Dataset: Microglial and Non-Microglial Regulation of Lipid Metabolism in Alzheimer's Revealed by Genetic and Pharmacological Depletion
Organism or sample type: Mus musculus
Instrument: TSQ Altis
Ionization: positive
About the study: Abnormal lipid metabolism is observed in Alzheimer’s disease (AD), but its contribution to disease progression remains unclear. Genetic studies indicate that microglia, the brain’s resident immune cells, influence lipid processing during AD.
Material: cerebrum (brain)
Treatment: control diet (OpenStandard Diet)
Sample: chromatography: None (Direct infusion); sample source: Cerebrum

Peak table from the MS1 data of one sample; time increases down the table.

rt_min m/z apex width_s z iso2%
0.92 919.5 9.0e4 26 - -
0.92 606.1 8.9e4 251 - -
0.92 918.4 8.6e4 253 - -
0.92 592.0 8.5e4 8 - -
0.92 951.3 7.9e4 261 - -
0.92 974.9 7.8e4 35 1 -
0.92 994.2 5.7e4 4 - -
0.94 626.5 1.2e5 259 - -
0.94 639.7 1.1e5 260 - -
0.94 612.2 1.0e5 253 - -
0.94 581.8 9.5e4 14 - -
0.94 916.9 5.9e4 249 - -
0.94 622.8 5.7e4 247 - -
0.94 992.0 5.4e4 249 - -
0.95 898.2 1.3e5 255 - -
0.95 670.7 1.1e5 245 - -
0.95 642.3 1.0e5 249 - -
0.95 911.6 9.7e4 277 - -
0.95 952.5 9.6e4 285 - -
0.95 884.2 9.3e4 9 - -
0.95 564.4 8.9e4 11 - -
0.95 924.4 7.7e4 262 - -
0.95 961.7 7.4e4 256 - -
0.95 881.4 6.7e4 249 - -
0.95 928.8 5.0e4 250 - -
0.97 861.7 1.2e5 8 - -
0.97 543.6 9.8e4 9 - -
0.97 906.6 9.3e4 256 1 -
0.97 915.4 9.2e4 10 - -
0.97 928.5 8.2e4 15 - -
0.97 966.5 7.6e4 268 - -
0.97 964.1 7.4e4 248 - -
0.99 904.6 1.3e5 286 - -
0.99 643.6 1.2e5 251 - -
0.99 627.1 1.2e5 257 - -
0.99 851.7 1.1e5 272 - -
0.99 578.0 1.1e5 5 - -
0.99 602.0 1.1e5 247 - -
0.99 858.2 1.0e5 247 - -
0.99 994.7 1.0e5 274 - -
0.99 941.6 1.0e5 269 - -
0.99 637.0 1.0e5 246 - -
0.99 532.9 9.7e4 12 - -
0.99 876.8 9.0e4 244 - -
0.99 952.0 8.4e4 257 - -
0.99 956.6 7.6e4 254 - -
0.99 939.0 7.5e4 246 - -
0.99 646.8 6.6e4 246 - -
0.99 909.0 6.2e4 249 - -
1.00 717.2 1.3e5 252 - -
1.00 870.6 1.1e5 252 - -
1.00 868.9 7.5e4 253 - -
1.00 921.3 7.3e4 250 - -
1.00 627.6 7.1e4 246 - -
1.00 967.2 6.3e4 247 - -
1.00 927.4 5.4e4 253 - -
5.02 612.6 1.3e5 244 - -
5.02 967.5 1.3e5 262 - -
5.02 969.0 1.2e5 253 - -
5.02 968.2 1.1e5 264 - -
5.04 910.9 5.7e4 247 - -
5.05 896.0 1.3e5 248 - -
5.05 804.9 1.2e5 249 - -
5.05 644.8 1.1e5 5 - -
5.05 944.9 1.1e5 256 - -
5.05 899.0 9.2e4 248 - -
5.05 634.7 8.6e4 244 - -
5.05 975.1 4.2e4 247 - -
5.06 925.0 9.9e4 262 - -
5.06 874.4 7.6e4 11 - -
5.06 932.0 6.6e4 256 - -
5.06 960.9 4.3e4 5 - -
5.06 981.1 3.1e4 247 - -
5.08 831.9 1.1e5 7 - -
5.08 702.2 1.1e5 7 - -
5.09 985.5 1.1e5 4 - -
5.09 928.6 9.7e4 4 - -
5.09 970.8 9.1e4 14 - -
5.09 983.1 8.3e4 6 - -
5.09 659.1 7.9e4 6 - -
5.09 924.6 6.2e4 4 - -
5.10 830.0 8.5e4 7 - -
5.10 892.0 7.5e4 249 - -
5.10 729.0 5.6e4 4 - -
5.10 974.8 4.3e4 8 - -
5.12 709.2 1.0e5 10 - -
5.12 962.2 1.0e5 14 - -
5.12 965.5 9.3e4 6 - -
5.12 862.3 9.1e4 8 - -
5.12 931.6 7.6e4 261 - -
5.12 890.9 7.1e4 18 - -
5.12 966.1 6.9e4 248 - -
5.12 637.7 6.3e4 10 - -
5.12 670.0 6.2e4 7 - -
5.13 632.3 8.9e4 6 - -
5.13 604.2 8.6e4 14 - -
5.13 906.4 8.2e4 8 - -
5.13 848.0 7.2e4 8 - -
5.13 998.0 6.7e4 6 - -
5.13 907.0 6.1e4 10 - -
